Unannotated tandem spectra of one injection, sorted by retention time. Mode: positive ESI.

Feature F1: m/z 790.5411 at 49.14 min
m/z: 184.0077 603.5255 604.5547 605.5339 606.3602 618.5744 648.5536 649.5527 732.5857 772.4857
relative abundance: 42 112 181 999 17 16 13 147 19 18

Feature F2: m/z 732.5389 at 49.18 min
m/z: 184.0248 185.0067 186.0212
relative abundance: 999 258 120

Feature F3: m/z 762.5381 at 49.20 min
m/z: 183.9974 452.3539 508.3915 550.3164 577.5076 578.2101 621.4724 622.3241 704.7668 744.5118
relative abundance: 852 16 11 95 578 24 999 21 10 45

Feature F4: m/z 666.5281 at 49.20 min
m/z: 98.9838 104.1066 124.9991 184.0721 185.0756 186.0764
relative abundance: 13 11 50 999 277 119

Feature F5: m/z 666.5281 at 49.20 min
m/z: 183.9957 184.9834 185.9740 481.3983 525.5212 621.3472 648.3668
relative abundance: 999 310 119 17 14 21 70

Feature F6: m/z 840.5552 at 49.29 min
m/z: 184.0349 653.6266 654.7473 655.5973 656.2728 742.6401
relative abundance: 19 123 201 999 40 17

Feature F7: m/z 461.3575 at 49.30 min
m/z: 83.1031 99.0943 113.1088 141.0909 148.9604 155.1715 207.2182 287.9154 289.0956 303.0666 303.6749 307.0790 307.7837 317.1559 321.2074 343.1761 398.1702 416.4253 429.1269 443.4075 445.1318
relative abundance: 15 263 39 547 215 404 22 70 854 999 15 250 10 21 198 18 16 11 21 70 549

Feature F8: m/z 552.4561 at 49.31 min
m/z: 184.0089 229.1416 239.1865 240.1518 255.0920 257.1406 261.1279 335.3120 337.3144 363.2634 517.4266 518.1264 534.3397 535.4016 536.2109
relative abundance: 29 20 38 17 30 210 48 174 37 24 423 15 96 999 22

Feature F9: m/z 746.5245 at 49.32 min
m/z: 184.0045 184.9864 362.2399 605.4744 686.5277 687.5148 727.5927 728.5552 729.4647
relative abundance: 999 110 13 22 19 34 30 254 15

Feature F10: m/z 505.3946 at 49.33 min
m/z: 160.0949 165.0988 174.1366 184.0321 222.2341 249.1985 280.1840 281.0300 282.0421 283.1590 283.8854 294.3624 307.2107 319.3680 331.1827 341.3317 364.1810 404.0450 408.4080 415.4164 417.3415 421.4934 425.4493 435.4428 445.2800 446.3317 447.3427 448.5189 459.4402 460.3061 462.4796 470.4156 471.2356 487.5276 488.4529 489.2422
relative abundance: 76 122 102 447 139 108 87 153 151 365 154 78 87 109 89 146 111 98 90 100 96 82 85 102 341 364 305 96 198 177 129 85 81 999 599 241

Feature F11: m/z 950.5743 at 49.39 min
m/z: 330.1013 352.0223 425.8463 496.4147 508.6066 545.8186 550.3953 578.2203 586.8613 589.6436 593.2449 596.6786 600.6149 603.5951 614.4772 623.9506 625.7552 635.4756 650.7239 651.5826 652.6354 655.3786 669.3438 672.8250 683.4561 705.5114 756.6523 757.3477 766.1302 768.7080 781.5995 810.2014 891.7439 892.9724 932.9515 933.8920
relative abundance: 123 70 91 52 54 49 102 90 66 69 70 54 61 60 70 142 51 73 47 176 610 53 84 118 77 70 999 51 68 82 136 123 272 72 535 123

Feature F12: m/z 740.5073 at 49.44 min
m/z: 104.1065 124.9994 146.9807 184.0721 185.0755 311.2556 312.2592 313.2610 535.4685 557.4507 597.4904 599.4905 642.5288 681.4421 740.5044
relative abundance: 11 11 144 999 22 26 31 16 58 191 11 125 10 100 62

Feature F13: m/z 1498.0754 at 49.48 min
m/z: 692.5814 718.5658 719.2991 732.5817 756.5922 768.6987 780.5873 781.2797 782.5405 794.5878 806.6659 820.6498 865.7198 901.6387 963.6265 1439.1096
relative abundance: 29 857 25 131 14 10 999 41 13 128 42 13 11 35 58 61

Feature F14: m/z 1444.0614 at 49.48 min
m/z: 664.5485 678.6305 688.6239 749.7889 756.5580 780.5815 781.5712 794.6661 847.7119 865.7227 963.7031 1385.0560
relative abundance: 999 115 27 10 27 847 27 138 28 11 108 53

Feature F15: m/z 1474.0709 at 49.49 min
m/z: 692.5829 693.5753 694.5824 718.5768 719.4216 732.6467 756.5769 757.6121 770.6315 780.5674 781.6321 782.5977 803.6276 842.5959 901.6702 939.6084 1415.1281
relative abundance: 31 46 35 836 21 138 999 20 159 40 45 29 13 10 59 39 48

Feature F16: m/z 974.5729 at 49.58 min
m/z: 431.2832 581.5529 605.3691 606.2328 607.5670 615.8029 623.5448 625.7208 635.5450 653.7447 664.6992 674.5255 686.7231 690.6779 718.7351 720.6202 722.6062 730.2623 746.5834 748.4781 757.0009 778.6101 780.6459 824.3939 829.7125 830.5857 833.7435 845.5533 870.5760 876.6837 886.7865 915.5824 916.8530 922.6660 930.5718 956.9004
relative abundance: 52 63 56 36 47 44 36 53 50 40 33 71 74 64 37 66 100 72 43 80 43 151 999 40 33 58 39 55 39 73 45 67 38 80 66 125

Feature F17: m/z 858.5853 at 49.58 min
m/z: 184.0331 185.0231 185.9913 207.8811 262.0339 651.6550 673.5437 771.5317 840.6057
relative abundance: 999 269 73 26 32 20 176 73 23

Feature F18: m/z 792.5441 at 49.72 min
m/z: 183.9983 185.0307 186.0548 196.0254 385.2592 524.3293 550.3042 605.6448 606.5921 607.6386 623.6422 649.5204 650.5135 651.5583 652.4427 733.5955 760.5181 774.4713
relative abundance: 999 32 13 12 16 11 13 47 19 68 43 80 42 226 14 20 162 84

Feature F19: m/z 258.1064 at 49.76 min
m/z: 83.1123 85.0270 86.0723 107.0629 114.0679 126.0515 130.1069 160.1868 170.0552 177.1727 178.0313 184.1466 188.1189 196.1667 198.2345 200.1721 202.1805 212.1730 214.1050 216.0727 226.1187 228.1406 240.2339 241.1833
relative abundance: 212 72 73 75 47 108 94 53 74 70 96 179 287 107 886 104 55 170 92 349 73 50 979 999

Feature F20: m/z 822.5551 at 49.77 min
m/z: 184.0266 185.0404 197.9945 199.0209 478.3017 496.3819 497.3148 502.4099 520.3983 526.4277 536.4378 604.5380 605.6598 621.5654 622.5280 637.6128 638.5519 639.5139 649.6019 650.5364 653.6437 681.5022 722.5414 740.5942 762.5408 763.5420 764.5134 804.5789 805.4960
relative abundance: 911 19 25 12 39 272 17 24 26 11 12 11 17 11 12 113 67 80 21 49 10 116 12 14 260 306 26 999 48

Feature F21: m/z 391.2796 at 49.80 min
m/z: 113.0659 148.9849 166.9904 184.0642 233.1417 261.1006 263.2718 264.1956 279.0842 289.2272 331.1988 373.2035 374.1122
relative abundance: 268 792 137 12 25 193 15 13 999 14 16 57 20

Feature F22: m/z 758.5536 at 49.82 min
m/z: 183.9936 184.9747 185.9890
relative abundance: 999 280 108

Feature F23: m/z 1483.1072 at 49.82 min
m/z: 685.6710 703.5600 704.4157 717.6768 764.6619 765.7128 780.5565 781.5453 794.5811 883.6570 886.6444 963.5486 964.3507
relative abundance: 18 530 16 16 13 13 877 14 90 22 16 999 38

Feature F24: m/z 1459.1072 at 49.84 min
m/z: 678.5708 685.6318 703.5490 704.4469 717.6169 756.5190 757.1767 770.6333 859.8051 880.6298 886.6298 939.5619 940.4958 1399.9415
relative abundance: 10 19 601 11 30 870 17 85 15 17 17 999 17 12

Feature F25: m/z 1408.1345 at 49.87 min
m/z: 367.1979 685.6364 686.6570 703.6180 704.6012 705.5827 717.5614 718.6362 719.7355 886.5962 887.6304 888.5957 889.2086
relative abundance: 17 18 31 558 999 536 20 46 22 231 618 456 21

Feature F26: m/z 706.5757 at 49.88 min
m/z: 98.9838 104.1066 124.9992 127.0034 184.0722 185.0758 186.0764 187.0800
relative abundance: 13 12 74 10 999 200 161 23

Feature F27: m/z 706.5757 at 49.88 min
m/z: 183.9844 185.0006 185.9953 187.0182 687.5947 688.5820
relative abundance: 999 285 225 30 17 117

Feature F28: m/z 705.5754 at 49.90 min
m/z: 124.9992 184.0722 185.0758 186.0763
relative abundance: 31 999 266 116

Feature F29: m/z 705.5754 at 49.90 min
m/z: 184.0261 185.0002 185.9767 686.6659 687.5771
relative abundance: 999 315 128 12 141

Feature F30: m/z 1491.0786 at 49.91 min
m/z: 550.6619 703.7341 704.6189 706.7598 718.7180 720.4351 721.7629 726.6672 736.7222 749.5967 750.6066 754.6894 756.6109 757.5968 761.7207 764.5942 778.6334 780.7853 788.6350 789.7488 794.6982 802.6937 820.6902 832.6399 887.7845 891.7865 963.7749 966.7617 968.7628 970.7479 971.8722 972.8214 1102.6389 1231.5658 1433.1217 1471.4896
relative abundance: 31 440 274 150 83 126 67 27 283 44 237 145 46 123 52 41 61 61 781 767 37 116 91 114 125 73 76 59 95 107 339 999 146 60 165 104

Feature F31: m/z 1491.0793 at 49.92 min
m/z: 702.6422 703.7336 704.6611 705.5336 706.9249 707.6958 708.7101 709.5800 718.5822 722.7279 731.6273 734.5560 735.6101 753.5819 756.6363 757.6490 758.6445 783.6592 785.6351 786.5135 787.8746 788.6581 797.5763 799.4260 802.4879 807.4265 886.6689 968.7316 969.7812 970.7325 971.7493 1139.4254 1230.8497 1292.9083 1432.0129 1445.5063
relative abundance: 46 561 73 134 104 57 124 93 60 47 80 90 137 83 64 64 61 86 59 74 183 999 43 51 78 51 106 58 74 266 794 68 60 50 85 106

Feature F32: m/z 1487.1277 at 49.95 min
m/z: 686.6834 687.6803 703.6892 704.5974 705.5800 706.5435 707.6335 717.6741 718.5461 719.7164 731.6511 756.6458 757.7968 780.8410 781.8240 782.6214 783.5748 784.5944 796.6974 797.7856 798.7156 868.7008 886.7242 887.7578 907.6901 908.5868 965.6791 966.6636 967.6359 968.6150 1427.9757 1469.0883
relative abundance: 34 11 320 526 276 18 17 13 33 11 26 27 18 23 26 484 935 582 43 101 56 14 24 21 12 19 410 999 873 21 28 14

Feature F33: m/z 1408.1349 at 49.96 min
m/z: 685.6821 686.7258 687.5968 688.7379 703.6143 704.6117 705.6420 706.6096 707.6036 717.7092 718.6367 719.8284 720.6556 721.6819 790.8796 792.6519 807.8424 808.6929 809.7365 810.7881 830.7372 886.7305 887.7139 888.6852 889.6927 890.6434 1351.2043 1391.9567
relative abundance: 15 26 32 24 531 956 989 918 493 21 34 54 72 23 11 17 20 21 26 11 12 85 358 642 999 595 21 15

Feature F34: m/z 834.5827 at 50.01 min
m/z: 183.9725 184.9497 185.9917 207.8919 520.4046 521.3571 553.4410 627.4852 649.6108 651.6500 689.5787 692.5984 736.5702 747.4550 775.6630 816.5258
relative abundance: 999 323 117 17 11 25 15 13 142 13 19 11 11 55 17 23

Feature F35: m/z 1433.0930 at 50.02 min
m/z: 685.6615 703.5978 704.5848 717.6935 730.5441 731.1693 744.5974 833.7804 854.6357 886.6495 913.6213 914.5972 1373.9595 1415.1776
relative abundance: 28 598 17 38 853 19 102 18 12 14 999 13 15 10

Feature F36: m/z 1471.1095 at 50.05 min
m/z: 703.5834 706.6042 707.5992 717.5974 720.6006 764.5681 765.6469 766.5120 767.5326 768.5508 769.3729 779.6517 781.6395 782.5654 783.6660 871.6895 892.7115 933.6298 951.5293 952.4413 1412.1102
relative abundance: 499 27 29 28 12 43 54 16 19 845 11 15 13 110 14 17 10 12 999 30 20

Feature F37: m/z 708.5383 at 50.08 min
m/z: 124.9992 184.0721 185.0756 186.0763
relative abundance: 28 999 263 114

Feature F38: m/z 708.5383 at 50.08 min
m/z: 184.0517 185.0163 186.0360
relative abundance: 999 273 101

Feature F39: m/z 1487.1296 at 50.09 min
m/z: 704.6611 705.7731 706.5726 707.5479 708.5470 720.5936 721.6555 781.5717 782.5762 783.5975 784.6376 785.7936 786.7117 796.5913 797.6783 867.6855 868.8042 889.6361 890.5699 965.6934 966.7330 967.6317 968.6930 969.7809 1430.0491
relative abundance: 13 33 707 629 37 92 76 38 876 999 36 15 13 123 125 13 23 31 33 36 67 14 29 15 83

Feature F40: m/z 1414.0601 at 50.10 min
m/z: 705.7719 706.6627 707.5859 708.5521 709.5574 720.5791 721.5842 722.5743 792.7957 889.5627 890.6483 891.5898 892.7152 893.7465 1355.0176
relative abundance: 11 593 999 591 19 67 137 80 11 25 64 47 11 10 54

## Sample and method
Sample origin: Mus musculus
Preparation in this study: Modified Folch chloroform-methanol-water extraction; lipid layer in methanol; nanoUPLC HSS T3 column, 90 min gradient; Velos Orbitrap, HCD and CID, positive mode.
Run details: material: lung; strain: C57BL/6J; method: LC-MS/MS lipidomics, HSS T3 column, Velos Orbitrap, positive mode
Study: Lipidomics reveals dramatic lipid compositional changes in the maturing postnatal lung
